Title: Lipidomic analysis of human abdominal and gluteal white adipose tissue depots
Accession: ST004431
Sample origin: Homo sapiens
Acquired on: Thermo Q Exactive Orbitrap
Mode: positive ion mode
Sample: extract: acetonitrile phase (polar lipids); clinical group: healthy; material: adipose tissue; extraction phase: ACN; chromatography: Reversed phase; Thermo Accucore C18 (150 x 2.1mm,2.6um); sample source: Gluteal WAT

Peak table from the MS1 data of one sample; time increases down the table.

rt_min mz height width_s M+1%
11.56 786.504 5.2e5 19 60
11.56 880.509 3.5e5 11 50
11.56 822.632 2.8e5 21 74
11.56 627.537 2.0e5 11 -
11.56 824.615 1.7e5 13 -
11.56 692.520 1.5e5 11 -
11.56 488.359 1.3e5 313 -
11.56 1080.532 1.1e5 16 -
11.61 846.754 3.3e5 32 62
11.61 839.633 2.6e5 21 -
11.61 820.736 2.0e5 43 65
11.61 686.560 1.9e5 21 -
11.61 640.391 1.1e5 16 -
11.61 551.503 8.2e4 27 -
11.65 920.774 1.5e5 27 -
11.65 273.262 1.3e5 1279 -
11.70 898.786 2.2e5 32 68
11.70 294.241 1.1e5 118 -
11.70 373.295 9.4e4 27 -
11.74 774.546 6.1e5 13 46
11.74 872.768 3.4e5 37 52
11.79 924.494 1.9e5 11 -
11.79 820.526 1.5e5 11 -
11.79 603.536 9.8e4 11 -
11.79 342.373 9.2e4 32 -
11.83 844.607 2.8e5 16 61
11.83 856.508 2.7e5 16 -
11.83 822.598 1.3e5 11 -
11.83 300.217 8.5e4 13 -
11.83 261.093 7.5e4 19 -
11.87 902.585 2.1e5 13 -
11.87 417.302 1.2e5 307 -
11.87 439.316 1.1e5 310 -
11.87 476.330 9.6e4 337 -
11.87 298.246 7.8e4 16 -
11.92 834.560 4.9e5 19 49
11.92 575.492 3.2e5 13 -
11.92 772.542 1.6e5 32 -
11.92 902.548 1.5e5 13 -
11.92 745.525 1.2e5 13 -
11.92 624.847 1.1e5 27 -
11.92 459.303 1.0e5 46 -
11.92 714.474 9.3e4 16 -
11.92 341.233 7.3e4 13 -
11.92 307.190 7.3e4 32 -
11.96 454.293 1.3e5 393 -
11.96 311.929 8.9e4 24 -
11.96 692.834 8.3e4 13 -
12.01 733.622 5.4e5 21 53
12.01 824.617 3.5e5 19 58
12.01 958.689 2.0e5 11 -
12.01 422.883 1.1e5 21 -
12.01 363.294 1.0e5 305 -
12.01 268.199 9.0e4 19 -
12.01 385.154 8.5e4 13 -
12.05 794.570 4.7e5 11 61
12.05 358.202 2.5e5 465 -
12.05 670.564 1.6e5 75 -
12.05 660.557 1.3e5 11 -
12.05 410.857 8.9e4 13 -
12.05 552.198 7.9e4 46 -
12.10 675.518 2.1e5 27 -
12.10 665.512 1.3e5 13 -
12.10 783.636 8.3e4 13 -
12.14 772.520 3.6e5 13 51
12.14 792.552 3.2e5 11 -
12.14 840.507 1.4e5 11 -
12.14 504.391 6.9e4 41 -
12.18 717.387 5.8e5 13 -
12.18 797.655 2.4e5 35 -
12.18 666.640 2.0e5 16 -
12.18 659.288 1.7e5 198 -
12.18 696.580 1.4e5 62 -
12.18 922.788 1.3e5 24 -
12.18 682.365 1.2e5 116 -
12.18 550.418 1.2e5 110 -
12.18 464.375 1.1e5 237 -
12.18 955.759 1.0e5 11 -
12.18 388.342 9.4e4 30 -
12.18 299.222 8.8e4 135 -
12.23 584.526 5.1e5 16 31
12.23 864.511 4.2e5 13 54
12.23 453.442 4.1e5 13 -
12.23 814.496 3.7e5 13 -
12.23 744.171 3.4e5 16 64
12.23 493.351 2.2e5 127 -
12.23 932.498 2.0e5 13 -
12.23 882.479 1.8e5 11 -
12.23 696.651 1.7e5 16 -
12.23 822.599 1.6e5 11 -
12.23 266.173 1.5e5 227 -
12.23 537.357 1.4e5 107 -
12.23 881.503 1.4e5 11 -
12.23 836.574 1.3e5 11 -
12.23 573.493 8.5e4 19 -
12.23 433.332 8.2e4 43 -
12.23 363.228 8.1e4 13 -
12.27 416.374 1.7e5 321 -
12.27 522.385 1.3e5 126 -
12.27 314.277 8.6e4 65 -
12.27 274.274 7.5e4 37 -
12.27 315.254 7.4e4 16 -
12.36 437.347 3.4e5 371 -
12.36 676.528 2.7e5 14 42
12.36 900.803 1.9e5 38 71
12.36 324.217 1.3e5 711 -
12.36 700.574 1.1e5 40 -
12.36 864.650 1.1e5 11 -
12.36 483.342 9.5e4 30 -
12.41 879.746 1.3e5 43 -
12.41 638.572 1.1e5 67 -
12.45 732.591 3.3e5 24 51
12.45 875.790 3.2e5 33 -
12.45 392.266 1.5e5 135 -
12.45 376.307 1.1e5 457 -
12.45 724.610 1.1e5 114 -
12.45 372.137 1.0e5 510 -
12.45 714.471 7.7e4 59 -
12.45 651.868 7.0e4 25 -
12.50 600.521 6.1e5 38 36
12.50 605.476 5.7e5 25 36
12.50 796.585 5.3e5 14 -
12.50 848.770 3.5e5 49 58
12.50 626.537 3.3e5 30 43
12.50 631.492 2.8e5 17 -
12.50 908.498 1.7e5 11 -
12.50 621.451 1.5e5 19 -
12.50 998.771 1.0e5 14 -
12.50 408.231 9.5e4 342 -
12.50 655.573 8.9e4 38 -
12.50 300.218 8.8e4 1221 -
12.50 513.419 6.8e4 25 -
12.55 840.510 2.9e5 11 -
12.55 352.247 1.4e5 377 -
12.55 432.333 7.9e4 27 -
12.59 939.763 5.3e5 11 61
12.59 874.787 5.1e5 35 -
12.59 934.809 2.6e5 11 -
12.59 738.542 1.5e5 14 -
12.59 880.749 8.4e4 25 -
12.64 913.746 2.9e5 11 -
12.64 901.637 9.8e4 14 -
12.64 877.803 9.3e4 41 -
12.64 358.369 8.7e4 372 -
12.64 356.289 8.0e4 60 -
12.64 905.757 7.3e4 22 -
12.68 788.694 5.0e5 22 54
12.68 788.558 3.7e5 19 43
12.68 826.573 3.4e5 22 49
12.68 772.587 3.2e5 16 51
12.68 895.577 2.4e5 22 35
12.68 690.540 1.3e5 41 -
12.68 279.181 7.9e4 108 -
12.68 341.233 7.6e4 68 -
12.73 778.576 5.1e5 13 52
12.73 964.678 3.1e5 11 -
12.73 946.574 2.6e5 16 49
12.73 868.557 2.1e5 16 49
12.73 811.098 1.8e5 13 -
12.73 1014.561 1.3e5 11 -
12.73 659.483 7.9e4 51 -
12.73 411.173 7.5e4 19 -
12.73 479.263 7.5e4 25 -
12.77 684.578 1.2e5 102 -
12.82 776.557 3.9e5 13 50
12.82 798.539 2.1e5 13 -
12.82 689.534 1.5e5 51 -
12.82 317.115 7.9e4 11 -
12.86 764.642 1.2e5 35 -
12.86 259.191 7.4e4 40 -
12.91 631.576 1.6e5 11 -
12.91 270.280 1.2e5 87 -
12.91 917.596 1.0e5 13 -
12.91 373.296 8.0e4 486 -
12.91 955.760 7.4e4 11 -
12.95 849.608 3.1e5 16 47
12.95 858.522 2.3e5 13 -
12.95 945.713 2.2e5 13 -
12.95 738.624 1.4e5 27 -
12.95 712.610 1.3e5 138 -
12.95 257.137 6.4e4 38 -
13.00 717.564 3.8e5 41 -
13.00 875.624 3.6e5 19 48
13.00 577.481 1.1e5 11 -
13.00 943.612 1.0e5 16 -
13.00 328.257 8.0e4 51 -
13.04 430.244 1.9e5 996 -
13.04 790.654 9.7e4 13 -
13.04 274.275 7.2e4 92 -
13.09 714.589 1.9e5 16 -
13.09 614.536 1.7e5 24 -
13.09 619.492 1.5e5 19 -
13.09 518.407 7.9e4 24 -
13.09 356.910 7.9e4 186 -
13.09 504.391 6.4e4 24 -
13.13 475.416 4.3e5 13 -
13.13 419.353 1.7e5 11 -
13.13 772.545 1.6e5 467 -
13.13 531.478 1.4e5 11 -
13.18 776.617 2.3e5 24 50
